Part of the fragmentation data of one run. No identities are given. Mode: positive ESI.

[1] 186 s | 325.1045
173.022|3, 196.900|4, 203.037|5, 236.898|4, 239.077|5, 245.078|4, 258.062|4, 285.120|5
309.808|4, 325.104|100

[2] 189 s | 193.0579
152.952|11, 155.086|28, 164.972|12, 170.042|100, 172.055|12, 177.970|18, 179.046|31, 182.053|49
185.062|12, 193.057|23

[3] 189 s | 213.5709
84.960|63, 125.989|100, 143.995|85, 162.001|70, 168.970|59, 172.966|61, 180.034|59, 185.061|61
202.044|59, 202.063|61

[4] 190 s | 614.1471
189.054|33, 201.052|26, 207.064|35, 230.040|25, 243.043|22, 249.036|51, 273.057|100, 289.050|38
580.151|40, 614.143|53

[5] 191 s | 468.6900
130.066|17, 182.108|4, 305.022|4, 350.120|4, 388.097|4, 445.682|4, 454.705|4, 460.672|5
467.179|7, 468.690|100

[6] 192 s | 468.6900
130.063|16, 169.105|15, 229.090|14, 429.090|14, 432.294|17, 446.686|14, 459.701|23, 460.177|16
460.672|19, 468.695|100

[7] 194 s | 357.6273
127.031|32, 177.051|18, 186.106|43, 189.055|37, 230.095|100, 257.114|15, 281.118|27, 283.096|19
299.126|47, 335.062|18

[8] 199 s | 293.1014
182.032|18, 189.058|25, 201.049|17, 205.051|15, 221.043|17, 233.078|100, 243.139|14, 251.070|40
257.075|19, 293.098|78

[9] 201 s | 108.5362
86.007|27, 87.005|84, 96.009|100, 98.014|34

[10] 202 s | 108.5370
86.007|26, 87.002|100, 88.997|32, 95.012|31, 96.010|43

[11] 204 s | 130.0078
78.999|54, 88.980|30, 97.006|100, 104.026|22, 106.994|46, 115.999|58, 118.012|64, 130.005|100

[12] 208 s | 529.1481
145.061|14, 282.153|14, 317.100|20, 369.166|15, 393.011|15, 453.150|18, 511.132|16, 515.227|17
526.197|22, 529.150|100

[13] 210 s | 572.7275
95.049|44, 97.029|62, 225.126|44, 389.157|43, 419.202|49, 455.196|48, 456.190|51, 485.186|55
493.174|100, 571.185|46

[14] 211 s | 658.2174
371.150|15, 433.156|11, 467.174|40, 485.185|56, 486.191|25, 589.189|25, 607.209|17, 617.181|12
635.201|100, 636.198|36

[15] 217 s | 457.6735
130.064|15, 131.069|4, 170.060|5, 229.138|4, 306.075|4, 400.163|4, 408.665|4, 421.675|12
449.170|6, 457.673|100

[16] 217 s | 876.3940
159.091|23, 233.125|29, 261.125|19, 314.116|15, 359.139|11, 374.213|9, 377.183|9, 431.223|13
446.162|8, 876.387|100

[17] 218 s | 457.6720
130.063|21, 215.025|4, 251.081|4, 287.131|5, 324.128|4, 337.113|4, 401.656|6, 408.665|4
449.672|5, 457.675|100

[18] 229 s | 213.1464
84.960|30, 125.986|11, 133.981|7, 143.985|7, 155.046|6, 160.031|12, 162.010|14, 174.981|8
186.055|6, 213.145|100

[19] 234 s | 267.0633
93.070|12, 147.094|7, 155.001|9, 160.995|14, 212.924|15, 235.059|20, 239.982|11, 243.096|8
250.175|7, 267.060|100

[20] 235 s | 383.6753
216.100|10, 265.085|10, 298.126|11, 340.111|10, 353.103|11, 360.676|14, 375.149|11, 376.681|22
379.075|14, 383.672|100

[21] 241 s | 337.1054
272.064|3, 294.914|5, 303.938|3, 309.897|3, 312.878|9, 312.928|6, 314.918|4, 318.928|3
326.918|3, 337.104|100

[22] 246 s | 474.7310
187.039|4, 257.094|4, 267.153|4, 437.730|4, 445.727|7, 465.724|11, 466.221|9, 467.229|4
473.155|7, 474.728|100

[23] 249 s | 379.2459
222.885|5, 236.094|4, 276.769|4, 277.174|16, 315.119|4, 337.417|5, 344.880|5, 358.887|6
360.166|6, 379.245|100

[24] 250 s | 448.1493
197.096|18, 201.009|18, 207.018|19, 266.090|20, 279.037|27, 324.128|22, 396.143|100, 417.153|22
426.160|51, 426.656|16

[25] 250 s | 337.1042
161.131|17, 163.112|5, 165.070|6, 201.164|7, 219.171|10, 276.907|9, 294.917|5, 302.886|5
312.934|6, 337.103|100

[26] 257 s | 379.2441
98.978|10, 121.029|11, 161.101|11, 290.894|22, 313.138|12, 316.121|9, 340.393|9, 347.108|10
370.360|10, 379.244|100

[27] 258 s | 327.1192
216.072|25, 227.181|18, 239.068|29, 264.020|20, 282.095|51, 285.111|33, 291.095|32, 291.140|18
308.916|18, 327.117|100

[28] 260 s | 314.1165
99.985|11, 142.960|10, 149.060|100, 241.904|13, 252.076|9, 271.091|12, 274.147|11, 290.852|10
291.099|12, 294.097|12

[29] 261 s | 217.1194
161.034|6, 170.043|11, 175.025|9, 182.055|4, 183.043|5, 184.033|8, 191.042|5, 193.062|19
204.050|9, 217.117|100

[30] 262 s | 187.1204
127.005|14, 146.065|9, 158.094|9, 163.005|9, 166.030|11, 175.061|14, 176.036|23, 176.067|11
181.012|9, 187.118|100

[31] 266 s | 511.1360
186.229|2, 251.069|14, 308.095|3, 321.882|3, 351.838|2, 468.127|3, 476.100|3, 509.125|4
509.231|8, 511.135|100

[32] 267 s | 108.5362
87.004|14, 89.506|9, 96.008|16, 97.514|20, 98.512|100

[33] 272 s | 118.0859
115.504|21, 118.087|100

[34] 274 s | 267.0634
95.086|61, 108.083|59, 179.996|59, 226.012|55, 231.926|57, 234.113|47, 234.992|65, 243.088|100
251.197|61, 251.230|71

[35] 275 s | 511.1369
233.132|16, 265.086|70, 267.064|100, 267.105|37, 268.067|46, 281.079|15, 285.069|69, 294.083|15
387.110|28, 511.130|36

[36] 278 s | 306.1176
171.045|28, 175.039|29, 229.103|34, 234.103|24, 238.108|42, 267.061|89, 273.061|42, 282.066|59
283.104|100, 285.088|24

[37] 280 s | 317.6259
97.992|67, 159.081|47, 217.106|65, 229.101|56, 230.107|42, 252.100|100, 274.096|78, 282.090|44
283.097|93, 295.109|57

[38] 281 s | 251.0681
134.945|5, 175.037|8, 198.939|7, 200.946|9, 209.931|7, 229.082|5, 231.088|8, 234.960|7
235.947|5, 251.071|100

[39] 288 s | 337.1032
207.063|7, 260.093|10, 268.102|9, 273.090|11, 282.093|100, 285.089|8, 291.101|20, 294.104|27
297.898|8, 337.105|61

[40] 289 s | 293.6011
143.046|14, 147.092|21, 169.106|14, 175.122|31, 221.105|14, 251.068|22, 252.141|16, 273.089|16
282.089|100, 291.094|14

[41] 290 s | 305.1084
161.076|26, 169.067|26, 180.060|27, 211.007|24, 215.091|26, 260.098|58, 279.027|26, 282.090|85
291.093|38, 294.108|100

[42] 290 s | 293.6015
163.063|15, 251.067|18, 251.102|15, 252.074|18, 252.147|23, 269.080|14, 272.116|14, 282.094|100
285.087|17, 291.097|17

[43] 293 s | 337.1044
229.082|12, 241.093|12, 266.077|20, 268.096|13, 275.075|57, 282.096|59, 297.106|52, 312.920|14
335.106|12, 337.106|100

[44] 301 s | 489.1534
163.042|20, 175.041|76, 227.066|14, 243.104|52, 267.101|46, 285.110|100, 411.218|27, 428.853|27
446.883|16, 482.883|19

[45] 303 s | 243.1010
81.068|39, 131.051|50, 141.074|26, 165.075|30, 189.052|98, 197.057|28, 201.061|71, 218.043|26
229.054|66, 230.056|100

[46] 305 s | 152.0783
129.022|57, 129.062|100, 130.019|22, 138.025|19, 138.072|42, 141.066|54, 142.067|29, 148.027|34
150.074|30

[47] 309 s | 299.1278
123.077|21, 131.047|17, 177.053|30, 189.054|100, 203.073|15, 257.122|59, 272.055|16, 281.112|29
287.080|48, 299.124|63

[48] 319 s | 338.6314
98.976|100, 116.985|33, 134.997|37, 135.080|38, 158.011|62, 216.114|33, 234.091|57, 243.098|91
264.105|31, 337.104|88

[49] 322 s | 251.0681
212.979|1, 251.068|100

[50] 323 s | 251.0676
251.011|1, 251.067|100

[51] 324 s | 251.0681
250.989|1, 251.069|100

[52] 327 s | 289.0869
175.040|13, 211.074|8, 229.086|44, 251.068|19, 257.065|27, 266.070|100, 275.075|98, 276.077|7
285.044|6, 287.087|8

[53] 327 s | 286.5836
175.039|13, 187.041|6, 211.076|9, 229.085|46, 248.056|8, 257.065|42, 266.070|86, 273.072|13
275.076|100, 285.041|6

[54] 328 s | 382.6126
229.086|17, 248.062|9, 257.065|33, 266.070|63, 275.075|32, 303.052|22, 362.099|14, 371.106|100
372.110|9, 380.109|35

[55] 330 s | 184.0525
143.995|20, 152.036|28, 159.966|9, 161.039|82, 169.996|9, 170.042|100, 173.046|16, 179.046|86
182.052|23, 184.050|16

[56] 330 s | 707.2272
229.085|7, 251.068|100, 252.073|13, 266.069|13, 269.078|24, 371.104|37, 380.110|7, 476.141|49
477.147|12, 479.145|24

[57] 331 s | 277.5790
133.024|10, 193.049|35, 198.950|10, 229.086|56, 234.949|53, 258.065|12, 261.115|10, 266.032|10
266.072|96, 275.073|100

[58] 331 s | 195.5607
152.032|21, 161.037|62, 170.040|100, 173.047|7, 175.044|5, 179.046|44, 182.051|22, 184.052|17
191.056|5, 193.057|46

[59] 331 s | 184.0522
97.968|13, 142.981|14, 152.030|33, 161.036|91, 165.075|18, 170.015|16, 170.041|100, 179.049|62
182.052|39, 184.053|19

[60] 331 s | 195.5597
134.016|10, 152.032|21, 152.192|8, 155.087|12, 161.035|55, 163.032|9, 170.042|100, 179.045|52
182.052|17, 193.057|40

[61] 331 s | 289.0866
175.037|7, 187.040|7, 229.086|36, 251.064|14, 257.061|14, 266.071|43, 269.083|6, 275.076|100
278.078|7, 287.086|6

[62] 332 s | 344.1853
125.059|26, 189.055|46, 200.071|19, 229.088|18, 241.080|23, 242.118|100, 243.120|30, 259.095|41
271.052|21, 286.067|43

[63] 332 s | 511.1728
214.021|13, 215.029|15, 251.069|41, 269.075|19, 281.045|13, 281.079|69, 283.090|100, 299.089|22
301.102|35, 491.125|13

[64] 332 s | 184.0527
113.970|16, 120.016|15, 134.018|15, 159.971|28, 161.034|94, 162.009|23, 170.041|100, 171.047|17
179.046|66, 181.810|18

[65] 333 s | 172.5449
97.066|15, 104.010|17, 130.005|22, 132.004|21, 137.964|16, 143.993|21, 150.016|100, 158.040|17
161.036|26, 170.041|54

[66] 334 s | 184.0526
141.956|29, 142.983|20, 152.035|20, 155.080|22, 159.970|60, 161.034|89, 162.005|34, 170.043|100
173.041|23, 182.052|94

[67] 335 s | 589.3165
81.035|12, 251.069|12, 259.168|40, 260.173|14, 303.056|13, 361.234|100, 362.243|20, 371.109|22
448.527|9, 537.669|9

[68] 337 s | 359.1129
115.052|14, 238.120|31, 275.057|14, 279.940|13, 298.078|25, 299.907|13, 326.075|13, 330.079|15
344.090|12, 359.116|100

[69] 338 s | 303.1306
170.049|36, 179.052|34, 218.112|53, 240.114|100, 258.076|40, 258.126|46, 262.106|43, 287.078|71
290.067|51, 301.112|34

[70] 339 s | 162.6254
105.035|28, 116.973|17, 131.065|41, 131.998|20, 134.011|19, 139.857|28, 139.984|24, 141.095|100
150.975|10, 158.969|21

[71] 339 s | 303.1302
159.043|32, 203.030|38, 206.081|44, 228.100|39, 240.114|36, 273.070|44, 281.063|42, 287.079|100
288.086|36, 301.280|36

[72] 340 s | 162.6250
81.069|47, 105.028|44, 127.083|47, 127.167|42, 131.063|58, 133.982|86, 134.078|47, 141.096|100
147.117|47, 148.110|60

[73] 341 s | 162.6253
93.068|34, 116.957|27, 122.096|37, 132.063|40, 141.097|100, 142.984|50, 151.068|39, 152.030|61
160.091|42, 161.042|85

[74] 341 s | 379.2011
111.044|4, 120.043|5, 148.075|5, 225.102|8, 230.080|5, 240.125|11, 257.062|4, 350.160|13
369.094|4, 379.202|100

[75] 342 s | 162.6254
81.071|78, 120.063|70, 133.979|50, 135.125|57, 140.095|52, 140.988|52, 144.987|57, 147.091|100
149.006|59, 152.062|52

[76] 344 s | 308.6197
198.065|24, 225.094|28, 234.095|84, 235.098|20, 240.103|34, 243.096|100, 252.097|29, 256.090|22
265.089|30, 305.079|43

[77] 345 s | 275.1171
202.091|35, 216.947|56, 228.089|30, 229.082|100, 234.104|48, 234.949|53, 250.051|32, 252.094|31
252.964|99, 266.068|32

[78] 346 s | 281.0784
234.064|1, 281.078|100

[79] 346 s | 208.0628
84.960|6, 143.086|6, 155.094|6, 176.040|12, 185.048|100, 194.051|72, 198.065|7, 199.059|13
199.083|9, 208.061|65

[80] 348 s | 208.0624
133.019|10, 143.082|7, 146.031|7, 170.023|7, 176.040|21, 185.048|100, 194.052|76, 197.056|8
200.050|9, 208.062|53

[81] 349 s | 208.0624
143.995|19, 160.028|15, 176.043|21, 185.047|100, 194.052|96, 198.068|29, 199.065|16, 200.045|15
206.055|12, 208.063|63

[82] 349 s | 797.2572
281.078|100, 282.083|17, 299.089|31, 300.092|5, 416.122|4, 536.158|6, 536.659|5, 539.167|33
540.174|12

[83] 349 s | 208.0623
84.960|36, 125.987|30, 150.096|20, 158.036|27, 167.045|28, 184.040|21, 185.050|100, 194.047|98
203.946|22, 208.062|77

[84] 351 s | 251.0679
81.070|11, 105.035|8, 162.935|8, 195.061|9, 207.119|9, 218.076|16, 223.943|8, 239.931|10
248.944|9, 251.065|100

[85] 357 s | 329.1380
149.059|10, 199.084|11, 227.072|33, 228.079|13, 235.096|43, 244.105|15, 245.080|100, 287.037|9
327.164|34, 329.134|52

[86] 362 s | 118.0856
112.948|5, 118.085|100

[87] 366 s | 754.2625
262.074|38, 271.080|22, 280.085|37, 391.118|44, 392.126|28, 400.126|42, 504.168|21, 512.166|100
512.670|59, 513.170|34

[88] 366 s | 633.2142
262.076|62, 270.068|31, 280.085|70, 288.084|71, 289.091|48, 391.120|84, 392.129|56, 400.125|100
512.171|70, 512.672|74

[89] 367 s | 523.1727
265.083|100, 266.086|14, 281.078|20, 282.081|3, 299.088|6, 399.117|3

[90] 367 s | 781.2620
265.083|100, 266.087|17, 281.078|50, 296.080|16, 399.118|20, 416.120|21, 523.170|15, 528.162|29
528.665|17, 536.160|23

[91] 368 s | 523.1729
265.082|100, 266.086|19, 281.078|22, 282.084|4, 296.079|3, 299.091|5, 401.114|3, 521.156|2

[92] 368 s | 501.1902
189.056|8, 205.051|10, 217.048|8, 217.083|6, 243.101|20, 244.061|9, 259.096|100, 260.098|19
272.057|12, 273.062|16

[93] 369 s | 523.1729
265.018|3, 265.082|100, 266.088|17, 281.078|26, 282.081|8, 299.095|5, 384.100|3, 498.495|6
507.504|6, 521.176|4

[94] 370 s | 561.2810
81.031|14, 95.090|7, 152.084|7, 236.987|6, 244.177|10, 303.192|100, 304.197|19, 316.083|22
337.101|7, 507.490|7

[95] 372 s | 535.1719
251.069|2, 281.072|2, 307.098|18, 359.420|2, 385.349|2, 476.241|2, 487.175|2, 495.137|4
513.986|2, 535.172|100

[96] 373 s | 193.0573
110.014|23, 133.040|20, 135.046|21, 142.046|22, 152.977|29, 161.035|25, 169.030|21, 169.061|27
170.041|100, 179.044|40

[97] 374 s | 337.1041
117.996|10, 229.098|8, 258.930|6, 295.912|8, 312.925|22, 313.011|6, 322.885|6, 335.206|10
335.292|7, 337.104|100

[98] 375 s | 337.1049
113.150|9, 257.887|13, 268.122|9, 288.917|10, 294.060|10, 294.914|9, 299.109|11, 304.048|9
308.906|12, 337.104|100

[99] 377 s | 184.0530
97.968|28, 141.957|15, 154.026|15, 159.967|16, 161.038|18, 169.051|44, 170.045|18, 177.047|26
178.058|100, 179.049|14

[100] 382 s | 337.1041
256.041|7, 260.054|7, 281.096|7, 294.919|8, 307.002|11, 307.090|8, 312.929|10, 330.926|9
331.060|7, 337.103|100

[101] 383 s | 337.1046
91.051|12, 157.103|13, 163.148|8, 177.047|9, 269.920|9, 294.917|13, 310.758|9, 312.933|14
330.916|9, 337.107|100

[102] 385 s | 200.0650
140.958|46, 158.004|39, 176.979|100, 177.048|75, 180.784|41, 183.073|27, 186.054|63, 187.041|26
189.062|46, 200.066|32

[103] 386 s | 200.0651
140.028|18, 155.084|29, 175.970|24, 176.981|19, 177.047|100, 182.082|17, 186.056|95, 189.036|16
198.065|16, 200.067|68

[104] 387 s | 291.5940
168.041|13, 184.048|15, 210.068|24, 211.077|17, 227.072|13, 251.065|12, 272.061|17, 280.088|25
281.742|13, 289.090|100

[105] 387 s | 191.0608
141.023|20, 152.030|13, 156.084|13, 168.046|23, 173.803|17, 177.049|100, 177.159|17, 180.060|18
186.053|75, 189.059|28

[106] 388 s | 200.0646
137.987|22, 153.021|19, 158.002|22, 159.037|17, 160.032|17, 175.972|25, 176.973|34, 177.049|86
186.055|100, 191.061|18

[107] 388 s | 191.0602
128.017|21, 147.033|20, 159.042|25, 161.037|24, 166.075|30, 167.055|27, 176.011|20, 177.049|86
186.060|26, 189.055|100

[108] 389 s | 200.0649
98.972|40, 114.973|46, 176.968|49, 176.984|44, 177.048|58, 185.049|46, 186.053|100, 194.992|72
197.058|60, 200.063|38

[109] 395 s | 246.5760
172.955|22, 177.046|24, 184.187|19, 189.055|100, 199.073|18, 200.036|21, 230.937|28, 235.065|88
236.080|23, 244.070|56

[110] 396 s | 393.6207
284.036|8, 322.109|8, 324.088|14, 354.130|46, 355.132|15, 358.029|18, 358.086|6, 376.047|7
382.113|100, 391.115|11

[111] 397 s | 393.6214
286.072|15, 354.133|100, 354.170|16, 355.134|15, 358.024|27, 373.001|17, 376.036|29, 382.037|27
382.116|89, 385.063|14

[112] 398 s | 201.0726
149.036|14, 155.984|10, 160.050|16, 161.038|12, 169.051|20, 176.975|15, 178.057|100, 187.064|16
190.069|11, 201.075|100

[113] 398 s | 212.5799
84.959|17, 139.986|14, 146.964|7, 162.007|6, 178.056|9, 190.063|15, 193.096|8, 200.025|8
200.056|100, 201.075|9

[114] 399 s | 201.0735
85.944|6, 92.002|6, 159.044|6, 160.135|6, 168.929|7, 169.051|22, 178.058|100, 187.063|56
190.065|8, 201.075|47

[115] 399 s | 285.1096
195.136|37, 229.085|100, 246.107|55, 255.068|50, 256.065|50, 266.882|46, 268.096|43, 274.086|53
275.116|65, 282.109|47

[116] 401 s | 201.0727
129.072|18, 176.981|37, 178.027|24, 178.060|64, 180.020|15, 186.988|16, 187.061|93, 187.184|16
192.069|33, 201.072|100

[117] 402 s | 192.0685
126.987|8, 129.069|7, 135.044|7, 151.054|9, 151.938|8, 169.056|16, 176.080|10, 178.058|100
187.061|19, 190.068|15

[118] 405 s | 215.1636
85.066|100, 113.097|40, 133.022|23, 169.045|29, 171.076|26, 179.045|46, 193.058|37, 203.062|99
212.071|91, 215.165|45

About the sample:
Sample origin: Citrus sinensis
Instrument: maXis 4G
Preparation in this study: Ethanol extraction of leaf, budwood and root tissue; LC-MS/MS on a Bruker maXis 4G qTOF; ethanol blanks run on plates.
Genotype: rootstock Sour Orange
Health: Survivor
Material: Roots
Setting: orchard grove
Strain: Parson Brown scion
Disease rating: 1.5
Extract: ethanol
Data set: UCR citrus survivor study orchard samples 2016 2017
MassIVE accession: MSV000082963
